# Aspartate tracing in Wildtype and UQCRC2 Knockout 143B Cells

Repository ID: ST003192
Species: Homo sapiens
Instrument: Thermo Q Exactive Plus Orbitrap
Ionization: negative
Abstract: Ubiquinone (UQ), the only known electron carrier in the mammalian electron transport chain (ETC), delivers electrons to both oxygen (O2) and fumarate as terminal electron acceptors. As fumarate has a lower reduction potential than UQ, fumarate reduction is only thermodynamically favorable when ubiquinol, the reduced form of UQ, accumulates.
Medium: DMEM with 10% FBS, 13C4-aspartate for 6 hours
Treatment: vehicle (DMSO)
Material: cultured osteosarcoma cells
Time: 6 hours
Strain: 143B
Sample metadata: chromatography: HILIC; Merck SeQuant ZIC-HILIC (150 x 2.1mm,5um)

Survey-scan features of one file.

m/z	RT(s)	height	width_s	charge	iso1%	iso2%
93.000	155	3.9e4	60	-	-	-
92.020	155	3.4e4	23	-	-	-
150.055	155	2.5e4	25	-	-	-
113.096	155	2.4e4	17	-	-	-
165.091	155	2.3e4	20	-	-	-
108.020	156	4.7e4	4	-	-	-
128.070	156	2.7e4	6	-	-	-
105.988	158	8.6e4	10	-	-	-
165.978	159	8.0e4	12	-	-	-
181.991	159	3.1e4	13	-	-	-
198.149	159	2.5e4	7	-	-	-
132.055	161	1.3e5	12	-	-	-
187.107	161	2.6e4	22	-	-	-
118.040	162	5.8e4	6	-	-	-
130.040	162	5.5e4	9	-	-	-
108.020	162	4.8e4	6	-	-	-
157.101	162	2.4e4	7	-	-	-
99.080	164	3.0e4	54	-	-	-
164.107	164	2.9e4	26	-	-	-
204.123	164	2.7e4	28	-	-	-
183.065	164	2.7e4	17	-	-	-
157.058	164	2.6e4	42	-	-	-
193.069	164	2.4e4	7	-	-	-
137.060	165	1.4e5	196	-	-	-
134.046	165	1.2e5	19	-	-	-
125.899	165	3.6e4	10	-	-	-
114.935	166	6.3e4	15	-	-	-
162.957	166	3.4e4	9	-	-	-
191.107	166	2.8e4	92	-	-	-
201.149	166	2.3e4	7	-	-	-
157.115	168	8.9e4	20	-	-	-
157.131	168	4.0e4	103	-	-	-
208.097	168	2.7e4	15	-	-	-
159.029	168	2.5e4	15	-	-	-
178.086	168	2.5e4	7	-	-	-
116.034	169	3.6e4	70	-	-	-
77.968	169	2.3e4	6	-	-	-
124.050	171	3.7e4	7	-	-	-
141.018	171	3.6e4	15	-	-	-
134.864	171	3.6e4	33	-	-	-
82.040	171	3.0e4	7	-	-	-
96.976	171	3.0e4	39	-	-	-
93.030	172	3.9e4	16	-	-	-
126.091	172	3.5e4	35	-	-	-
186.157	172	2.9e4	9	-	-	-
219.983	172	2.3e4	10	-	-	-
120.055	174	8.6e4	12	-	-	-
158.081	174	5.3e4	73	-	-	-
180.015	174	5.0e4	23	-	-	-
133.051	174	4.4e4	12	-	-	-
139.039	174	2.8e4	30	-	-	-
255.101	174	2.2e4	23	-	-	-
132.055	175	1.1e5	16	-	-	-
134.035	175	5.5e4	13	-	-	-
144.065	175	3.2e4	10	-	-	-
150.066	175	3.0e4	15	-	-	-
201.076	175	2.6e4	17	-	-	-
148.050	177	5.5e4	13	-	-	-
92.024	177	5.3e4	17	-	-	-
148.042	177	4.1e4	23	-	-	-
95.024	177	3.6e4	83	-	-	-
94.992	177	2.6e4	17	-	-	-
186.084	177	2.4e4	45	-	-	-
132.048	178	1.2e5	17	-	-	-
157.116	178	8.5e4	32	-	-	-
132.867	178	6.7e4	38	-	-	-
108.020	178	5.5e4	6	-	-	-
98.948	178	2.9e4	28	-	-	-
181.122	178	2.5e4	20	-	-	-
170.089	178	2.3e4	13	-	-	-
178.050	180	3.3e4	19	-	-	-
156.138	180	3.2e4	39	-	-	-
128.070	180	2.7e4	19	-	-	-
152.034	180	2.6e4	36	-	-	-
84.989	180	2.3e4	12	-	-	-
133.086	181	4.8e4	29	-	-	-
97.064	181	3.6e4	65	-	-	-
188.092	182	8.8e4	29	-	-	-
108.020	182	4.5e4	7	-	-	-
192.049	182	4.1e4	26	-	-	-
105.033	182	3.9e4	144	-	-	-
818.555	182	2.5e4	9	-	-	-
125.034	184	4.4e4	26	-	-	-
240.143	184	2.7e4	48	-	-	-
157.187	184	2.5e4	42	-	-	-
191.057	185	6.1e4	33	-	-	-
162.957	185	4.2e4	55	-	-	-
128.070	185	2.7e4	14	-	-	-
150.055	187	2.5e4	16	-	-	-
162.892	187	2.3e4	12	-	-	-
114.935	188	5.8e4	42	-	-	-
96.976	188	2.6e4	22	-	-	-
105.054	188	2.4e4	30	-	-	-
93.030	190	3.5e4	7	-	-	-
125.898	190	3.3e4	9	-	-	-
193.086	190	2.3e4	6	-	-	-
165.077	190	2.3e4	7	-	-	-
115.039	191	2.0e5	6	-	-	-
107.035	191	1.4e5	10	-	-	-
211.170	191	4.1e4	38	-	-	-
115.002	191	3.4e4	127	-	-	-
159.029	191	2.3e4	7	-	-	-
166.060	191	2.2e4	12	-	-	-
108.020	193	5.4e4	13	-	-	-
164.115	193	5.0e4	224	-	-	-
109.028	193	3.9e4	45	-	-	-
130.058	193	2.8e4	6	-	-	-
178.902	193	2.6e4	9	-	-	-
121.039	194	1.9e5	7	-	-	-
157.116	194	8.7e4	28	-	-	-
181.122	194	2.7e4	15	-	-	-
157.057	194	2.5e4	28	-	-	-
139.112	194	2.5e4	20	-	-	-
124.050	195	2.8e4	16	-	-	-
97.064	195	2.5e4	20	-	-	-
125.899	197	4.7e4	7	-	-	-
72.008	197	4.0e4	99	-	-	-
165.091	197	3.2e4	52	-	-	-
179.070	197	3.0e4	39	-	-	-
149.096	197	2.5e4	20	-	-	-
166.086	197	2.3e4	7	-	-	-
187.060	197	2.2e4	13	-	-	-
454.111	197	3.8e4	48	-	-	-
153.055	198	3.8e4	102	-	-	-
195.102	198	2.6e4	23	-	-	-
155.034	198	2.6e4	9	-	-	-
172.097	200	2.4e4	9	-	-	-
146.027	200	2.3e4	7	-	-	-
115.039	201	1.8e5	4	-	-	-
177.091	201	3.3e4	64	-	-	-
176.020	201	3.0e4	12	-	-	-
150.066	201	2.2e4	6	-	-	-
252.087	203	4.5e4	28	1	24	-
176.038	204	1.2e5	28	-	-	-
154.946	204	3.9e4	71	-	-	-
195.905	204	2.7e4	16	-	-	-
107.933	204	2.3e4	9	-	-	-
672.614	204	4.0e4	151	-	-	-
239.871	206	2.6e4	6	-	-	-
130.991	206	2.3e4	45	-	-	-
109.028	207	3.0e4	29	-	-	-
251.032	207	2.8e4	63	-	-	-
207.138	207	2.7e4	22	-	-	-
236.096	207	2.5e4	26	-	-	-
173.045	207	2.3e4	6	-	-	-
107.035	209	1.9e5	10	-	-	-
132.055	209	1.3e5	13	-	-	-
120.055	209	8.9e4	9	-	-	-
157.115	209	8.7e4	19	-	-	-
145.050	209	7.5e4	84	-	-	-
88.003	209	3.7e4	32	-	-	-
92.024	209	3.4e4	28	-	-	-
248.973	209	3.8e4	9	-	-	-
123.901	210	1.1e5	23	-	-	-
108.020	210	5.1e4	9	-	-	-
156.110	210	3.2e4	116	-	-	-
169.133	210	2.3e4	31	-	-	-
121.039	211	2.0e5	15	-	-	-
130.058	211	2.8e4	19	-	-	-
83.024	213	1.7e5	9	-	-	-
91.029	213	5.9e4	13	-	-	-
121.051	213	3.1e4	7	-	-	-
82.040	213	3.0e4	16	-	-	-
139.075	214	1.1e5	23	-	-	-
125.898	214	4.4e4	10	-	-	-
108.020	214	4.0e4	15	-	-	-
84.989	214	3.1e4	12	-	-	-
140.034	214	2.6e4	48	-	-	-
187.060	214	2.6e4	7	-	-	-
102.063	214	2.6e4	23	-	-	-
207.102	214	2.4e4	6	-	-	-
134.864	214	2.4e4	23	-	-	-
146.965	216	5.1e4	93	-	-	-
157.187	216	2.5e4	35	-	-	-
168.998	216	2.3e4	10	-	-	-
116.078	217	1.7e5	110	-	-	-
157.115	217	9.4e4	12	-	-	-
167.978	217	7.7e4	16	-	-	-
126.091	217	3.5e4	49	-	-	-
139.112	217	2.8e4	35	-	-	-
197.081	217	2.6e4	20	-	-	-
125.898	217	2.5e4	6	-	-	-
166.086	217	2.2e4	13	-	-	-
218.103	219	1.1e5	33	-	-	-
258.920	219	2.8e4	24	-	-	-
213.011	220	2.7e4	17	-	-	-
93.030	222	4.3e4	28	-	-	-
144.073	222	3.5e4	65	-	-	-
144.065	222	3.1e4	58	-	-	-
195.102	222	2.6e4	19	-	-	-
193.086	222	2.2e4	17	-	-	-
142.094	223	3.3e4	29	-	-	-
105.018	223	2.9e4	67	-	-	-
128.070	223	2.9e4	33	-	-	-
130.058	223	2.7e4	7	-	-	-
157.058	223	2.4e4	12	-	-	-
197.081	223	2.2e4	15	-	-	-
207.138	223	2.2e4	15	-	-	-
114.935	225	5.6e4	39	-	-	-
153.055	225	3.4e4	25	-	-	-
